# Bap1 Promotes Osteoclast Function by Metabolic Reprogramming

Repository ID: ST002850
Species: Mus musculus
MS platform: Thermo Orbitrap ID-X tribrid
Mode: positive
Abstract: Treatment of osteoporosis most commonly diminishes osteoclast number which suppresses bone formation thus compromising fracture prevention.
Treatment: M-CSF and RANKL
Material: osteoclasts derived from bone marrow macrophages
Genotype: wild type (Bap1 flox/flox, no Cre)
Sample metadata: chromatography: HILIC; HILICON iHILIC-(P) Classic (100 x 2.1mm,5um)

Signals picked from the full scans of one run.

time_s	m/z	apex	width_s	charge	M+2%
220	113.071	2.1e4	7	-	-
220	417.555	1.9e4	11	-	-
220	79.452	1.5e4	11	-	-
220	79.007	1.5e4	16	-	-
222	173.478	1.6e5	21	-	-
222	118.084	9.4e4	11	-	-
222	400.379	4.8e4	7	-	-
223	262.165	1.8e5	14	1	-
223	640.439	5.7e4	16	1	-
225	373.062	4.3e4	14	-	-
227	110.035	1.8e5	12	-	-
227	782.569	1.1e5	9	-	-
227	559.151	1.0e5	10	-	-
227	760.585	9.1e4	7	-	-
227	327.141	9.1e4	8	-	-
227	204.118	8.1e4	12	-	-
227	808.584	6.2e4	9	-	-
227	204.130	4.8e4	14	-	-
227	307.044	4.6e4	10	-	-
227	205.120	4.6e4	8	-	-
227	501.303	3.6e4	12	-	-
227	758.569	3.5e4	21	-	-
227	585.841	3.3e4	17	-	-
227	480.176	2.7e4	7	-	-
228	119.035	1.3e5	14	-	-
228	173.479	1.3e5	5	-	-
228	137.052	6.3e4	10	-	-
228	400.183	5.7e4	12	-	-
228	145.049	3.5e4	14	-	-
228	270.085	3.4e4	14	-	-
228	137.036	2.0e4	15	-	-
228	345.177	1.7e4	26	-	-
228	137.059	1.5e4	9	-	-
230	299.208	1.5e5	12	1	-
230	85.028	8.2e4	14	-	-
230	204.117	6.3e4	15	-	-
230	144.102	4.2e4	9	-	-
230	146.081	3.5e4	15	-	-
230	813.397	2.6e4	12	-	-
230	133.099	2.5e4	10	-	-
230	338.342	2.2e4	74	-	-
230	88.064	1.7e4	21	-	-
230	345.003	1.6e4	73	-	-
232	499.251	1.3e5	15	1	-
232	530.330	1.1e5	12	1	-
232	256.300	9.8e4	9	-	-
232	843.420	9.1e4	7	1	-
232	132.099	3.2e4	23	-	-
232	498.340	2.5e4	14	-	-
232	138.053	2.1e4	17	-	-
232	158.154	2.0e4	24	-	-
232	187.108	2.0e4	16	-	-
234	526.262	7.9e4	16	1	-
234	373.281	6.7e4	17	-	-
234	637.837	5.1e4	5	-	-
234	227.114	2.1e4	17	-	-
235	790.443	1.2e5	9	2	-
235	873.431	8.5e4	7	-	-
235	856.404	6.3e4	5	-	-
235	175.054	4.0e4	9	-	-
235	642.337	3.9e4	7	-	-
235	141.113	3.5e4	16	-	-
235	535.289	3.4e4	9	-	-
235	285.217	3.3e4	17	-	-
235	597.156	3.0e4	9	-	-
235	596.315	1.9e4	11	-	-
235	732.553	1.7e4	11	-	-
235	656.070	1.7e4	18	-	-
237	371.192	3.4e4	24	-	-
237	495.766	3.2e4	7	-	-
237	234.041	2.5e4	25	-	-
237	104.107	2.0e4	11	-	-
237	98.072	1.0e4	11	-	-
237	276.196	9.7e3	11	-	-
239	162.076	1.0e5	14	-	-
239	531.408	2.0e4	16	-	-
239	183.035	1.2e4	18	-	-
241	479.261	6.0e4	11	-	-
241	276.268	3.1e4	7	-	-
241	422.733	3.1e4	5	-	-
241	272.197	1.6e4	7	-	-
241	874.073	1.5e4	18	-	-
241	844.460	1.4e4	7	-	-
241	424.219	1.4e4	9	-	-
241	421.256	1.3e4	11	-	-
241	186.112	9.8e3	12	-	-
242	88.076	6.0e4	12	-	-
242	651.317	5.5e4	7	-	-
242	587.261	5.4e4	7	-	-
242	606.062	3.6e4	14	-	-
242	337.051	2.5e4	23	-	-
242	196.067	2.2e4	19	-	-
242	723.052	2.0e4	16	-	-
242	720.055	1.8e4	16	-	-
242	555.362	1.5e4	12	-	-
242	393.177	1.0e4	9	-	-
242	153.041	9.9e3	7	-	-
242	310.176	9.3e3	12	-	-
244	224.113	1.0e5	11	-	-
244	722.888	8.6e4	9	2	-
244	515.355	7.6e4	11	1	-
244	710.071	4.7e4	25	-	-
244	555.056	3.9e4	21	-	-
244	566.293	3.6e4	14	-	-
244	348.326	2.7e4	11	-	-
244	210.043	2.5e4	9	-	-
244	503.246	2.3e4	14	-	-
244	194.070	1.9e4	21	-	-
244	69.070	1.8e4	12	-	-
244	132.106	1.7e4	11	-	-
244	278.184	1.2e4	11	-	-
246	138.055	1.3e5	12	-	-
246	184.072	9.5e4	9	-	-
246	222.097	7.8e4	12	-	-
246	186.076	6.6e4	12	-	-
246	228.269	5.4e4	9	-	-
246	110.071	4.1e4	16	-	-
246	550.063	3.4e4	26	-	-
246	96.044	3.2e4	16	-	-
246	358.197	2.6e4	14	-	-
246	144.066	2.5e4	19	-	-
246	244.079	2.4e4	35	-	-
246	417.555	2.2e4	21	-	-
246	238.093	2.1e4	16	-	-
246	518.309	1.9e4	12	-	-
246	609.058	1.9e4	26	-	-
246	156.077	1.9e4	11	-	-
246	326.071	1.7e4	12	-	-
246	431.225	1.2e4	14	-	-
246	188.092	1.1e4	14	-	-
246	570.289	1.0e4	7	-	-
248	580.309	1.3e5	7	1	-
248	210.043	9.3e4	5	-	-
248	502.324	8.2e4	9	-	-
248	536.308	6.5e4	7	-	-
248	244.058	5.7e4	7	-	-
248	302.305	5.7e4	18	-	-
248	442.060	5.0e4	44	1	-
248	551.062	5.0e4	19	-	-
248	181.064	4.7e4	19	-	-
248	718.059	3.7e4	42	-	-
248	650.854	3.7e4	7	-	-
248	574.129	3.6e4	7	-	-
248	360.188	3.3e4	7	-	-
248	341.045	3.0e4	18	-	-
248	366.549	2.8e4	12	-	-
248	417.180	2.5e4	7	-	-
248	175.071	2.4e4	11	-	-
248	358.172	2.0e4	12	-	-
248	402.198	1.9e4	25	-	-
248	392.052	1.8e4	14	-	-
248	473.554	1.7e4	19	-	-
248	608.059	1.5e4	23	-	-
248	151.096	1.5e4	50	-	-
248	394.048	1.1e4	11	-	-
248	471.557	1.1e4	11	-	-
249	446.054	1.6e5	28	-	-
249	181.038	9.5e4	49	-	-
249	289.041	8.8e4	23	-	-
249	554.057	6.5e4	14	-	-
249	344.041	6.4e4	26	-	-
249	339.048	5.7e4	9	-	-
249	460.313	5.4e4	16	1	-
249	232.044	5.2e4	25	-	-
249	694.347	4.6e4	9	2	-
249	230.047	4.6e4	23	-	-
249	327.166	4.3e4	7	-	-
249	770.939	4.3e4	9	2	-
249	605.064	3.8e4	12	-	-
249	377.149	3.3e4	7	-	-
249	142.061	3.3e4	30	-	-
249	274.140	3.0e4	9	-	-
249	365.550	2.9e4	11	-	-
249	419.552	2.7e4	9	-	-
249	393.250	2.5e4	19	-	-
249	72.044	2.4e4	7	-	-
249	412.219	1.3e4	9	-	-
249	406.182	1.2e4	9	-	-
249	469.241	1.2e4	7	-	-
249	291.999	1.0e4	14	-	-
251	714.065	1.1e5	26	-	-
251	393.051	1.0e5	25	-	-
251	448.051	9.8e4	25	-	-
251	552.060	8.5e4	25	-	-
251	553.059	7.7e4	23	-	-
251	150.058	7.0e4	5	-	-
251	130.050	5.7e4	9	-	-
251	395.048	5.4e4	25	-	-
251	445.055	4.6e4	7	-	-
251	127.050	4.4e4	7	-	-
251	158.045	4.0e4	7	-	-
251	84.044	3.9e4	7	-	-
251	133.063	2.6e4	10	-	-
251	503.051	2.6e4	23	-	-
251	331.161	2.3e4	16	-	-
251	561.319	2.2e4	9	-	-
251	420.551	2.0e4	18	-	-
251	662.061	1.9e4	14	-	-
251	311.549	1.7e4	7	-	-
251	872.075	1.7e4	11	-	-
251	332.182	1.6e4	9	-	-
251	290.002	1.3e4	21	-	-
251	136.076	1.2e4	21	-	-
251	390.199	1.0e4	11	-	-
253	617.278	1.3e5	7	-	-
253	799.449	1.2e5	9	2	-
253	321.112	1.1e5	7	-	-
253	364.221	8.0e4	9	3	-
253	315.166	7.8e4	9	-	-
253	248.149	7.5e4	14	-	-
253	126.022	7.1e4	7	-	-
253	147.076	6.7e4	9	-	-
253	217.097	5.0e4	14	-	-
253	148.061	5.0e4	9	-	-
253	364.723	4.0e4	7	-	-
253	583.812	3.9e4	7	-	-
253	401.203	3.6e4	9	-	-
253	164.092	3.5e4	31	-	-
253	461.201	3.4e4	9	-	-
253	289.151	3.4e4	7	-	-
253	295.129	3.3e4	7	-	-
253	432.209	2.5e4	16	-	-
253	415.219	2.3e4	16	-	-
253	459.220	1.7e4	12	-	-
253	348.176	1.6e4	21	-	-
253	301.151	1.5e4	14	-	-
255	179.048	9.3e4	7	-	-
255	183.043	8.1e4	7	-	-
255	247.129	7.4e4	7	-	-
255	248.124	7.1e4	5	-	-
255	687.215	7.0e4	9	-	-
255	384.097	5.9e4	12	-	-
255	384.188	3.3e4	9	-	-
255	227.114	3.2e4	7	-	-
255	372.188	3.1e4	16	-	-
255	281.113	2.8e4	7	-	-
255	177.087	2.7e4	21	-	-
255	419.214	2.4e4	10	-	-
255	435.208	2.1e4	7	-	-
255	270.145	2.0e4	23	-	-
255	231.097	1.9e4	7	-	-
255	271.202	1.8e4	25	-	-
255	376.182	1.5e4	16	-	-
255	247.074	1.4e4	12	-	-
255	199.180	1.3e4	23	-	-
255	445.204	1.3e4	9	-	-
255	285.192	1.1e4	19	-	-
256	104.053	1.8e5	9	-	-
256	674.408	5.9e4	9	1	-
256	173.092	5.8e4	14	-	-
256	202.082	5.4e4	7	-	-
256	218.113	4.7e4	7	-	-
256	944.475	3.8e4	11	2	-
256	596.304	3.8e4	7	-	-
256	415.211	3.2e4	7	-	-
256	513.303	3.1e4	9	-	-
256	543.361	3.1e4	16	-	-
256	102.055	2.6e4	14	-	-
256	580.291	2.5e4	5	-	-
256	398.203	2.5e4	14	-	-
256	432.238	2.4e4	43	-	-
256	488.290	2.4e4	16	-	-
256	174.124	2.2e4	12	-	-
256	782.569	2.0e4	11	-	-
256	675.347	1.7e4	10	-	-
256	157.097	1.5e4	28	-	-
256	431.261	1.3e4	14	-	-
258	387.271	1.5e5	12	1	-
258	266.075	8.3e4	11	-	-
258	660.880	7.8e4	7	2	-
258	170.118	5.7e4	27	-	-
258	715.409	5.4e4	9	-	-
258	272.197	5.2e4	7	-	-
258	387.235	5.0e4	12	-	-
258	455.180	4.9e4	12	-	-
258	359.229	3.7e4	9	-	-
258	389.203	3.7e4	14	-	-
258	95.024	3.5e4	11	-	-
258	300.290	3.5e4	14	-	-
258	113.048	3.0e4	9	-	-
258	348.067	2.8e4	9	-	-
258	388.183	2.6e4	11	-	-
258	97.065	2.4e4	30	-	-
258	137.096	2.3e4	48	-	-
258	215.139	2.0e4	21	-	-
258	203.086	1.8e4	26	-	-
258	399.260	1.5e4	9	-	-
258	108.068	1.3e4	48	-	-
258	123.092	1.3e4	35	-	-
258	181.122	1.2e4	23	-	-
258	282.191	1.1e4	20	-	-
258	202.109	1.1e4	39	-	-
260	144.982	1.7e5	7	-	-
260	129.102	9.7e4	14	-	-
260	244.129	7.0e4	7	-	-
260	733.902	6.7e4	7	2	-
260	161.038	6.5e4	7	-	-
260	213.123	3.5e4	16	-	-
260	230.114	3.3e4	11	-	-
260	455.233	2.7e4	7	-	-
260	284.135	2.7e4	12	-	-
260	228.171	2.6e4	11	-	-
260	226.180	2.4e4	46	-	-
260	86.060	2.4e4	28	-	-
260	531.350	2.4e4	7	-	-
260	179.093	2.3e4	20	-	-
260	245.150	1.9e4	23	-	-
260	556.219	1.8e4	7	-	-
260	160.108	1.7e4	7	-	-
260	601.334	1.7e4	9	-	-
260	239.149	1.6e4	90	-	-
260	364.233	1.6e4	32	-	-
260	114.091	1.6e4	42	-	-
260	75.055	1.6e4	30	-	-
260	421.219	1.5e4	7	-	-
260	338.217	1.4e4	11	-	-
260	566.773	1.4e4	7	-	-
260	245.090	1.2e4	7	-	-
260	139.087	1.1e4	29	-	-
262	203.103	1.1e5	20	1	-
262	603.371	8.1e4	9	-	-
262	375.187	8.0e4	7	-	-
262	123.080	7.9e4	89	-	-
262	163.071	6.8e4	5	-	-
262	445.240	4.6e4	9	-	-
262	393.213	4.0e4	9	-	-
262	249.674	3.9e4	14	-	-
262	555.277	3.3e4	12	-	-
262	786.904	3.2e4	9	2	-
262	444.318	3.2e4	21	1	-
262	264.652	2.7e4	14	-	-
262	756.904	2.6e4	9	2	-
262	302.208	2.6e4	11	-	-
262	234.077	2.6e4	25	-	-
262	431.243	2.3e4	7	-	-
262	585.361	2.3e4	9	-	-
262	310.176	2.2e4	20	-	-
262	122.071	2.2e4	93	-	-
262	444.282	2.1e4	5	-	-
262	386.240	2.0e4	7	-	-
262	111.055	1.9e4	93	-	-
262	279.163	1.8e4	14	-	-
262	631.378	1.8e4	7	-	-
262	336.202	1.6e4	16	-	-
262	335.156	1.6e4	9	-	-
262	138.066	1.5e4	44	-	-
262	616.367	1.5e4	11	-	-
262	179.107	1.4e4	18	-	-
262	545.329	1.4e4	25	-	-
262	488.273	1.4e4	18	-	-
262	220.118	1.3e4	12	-	-
262	352.233	1.3e4	20	-	-
262	410.177	1.3e4	11	-	-
262	143.082	1.2e4	26	-	-
262	597.307	1.2e4	12	-	-
262	124.089	9.4e3	14	-	-
262	191.104	9.3e3	30	-	-
264	502.298	8.6e4	13	1	-
264	498.340	5.9e4	13	1	-
264	555.325	5.5e4	11	-	-
264	243.109	4.8e4	9	-	-
264	363.133	2.9e4	11	-	-
264	706.413	2.6e4	11	-	-
264	334.161	2.0e4	13	-	-
264	557.366	1.9e4	21	-	-
264	557.320	1.5e4	11	-	-
264	186.112	1.4e4	11	-	-
264	594.306	1.1e4	11	-	-
264	374.241	1.0e4	9	-	-
264	148.087	1.0e4	21	-	-
264	197.117	9.7e3	12	-	-
265	146.060	1.8e5	9	1	-
265	124.087	1.7e5	25	-	-
265	407.229	1.7e5	13	1	-
265	118.065	1.5e5	13	-	-
265	378.133	7.4e4	7	1	-
265	217.097	4.4e4	9	-	-
265	280.182	3.3e4	13	-	-
265	271.189	3.2e4	9	-	-
265	472.324	2.8e4	18	-	-
265	190.107	2.6e4	62	-	-
265	679.059	2.0e4	11	3	-
265	332.156	1.4e4	7	-	-
265	99.044	1.4e4	11	-	-
265	423.764	1.4e4	7	-	-
265	376.117	1.3e4	20	-	-
265	149.082	9.6e3	25	-	-
267	430.731	1.4e5	11	2	-
267	144.081	1.1e5	11	-	-
267	474.292	1.0e5	11	1	-
267	159.092	7.4e4	11	-	-
267	579.296	5.7e4	9	1	-
267	132.081	5.7e4	9	-	-
267	351.690	5.3e4	9	-	-
267	170.060	4.6e4	11	-	-
267	573.145	4.4e4	7	-	-
267	229.658	4.1e4	11	2	-
267	275.160	4.0e4	11	-	-
267	569.293	3.3e4	11	-	-
267	289.049	3.0e4	18	-	-
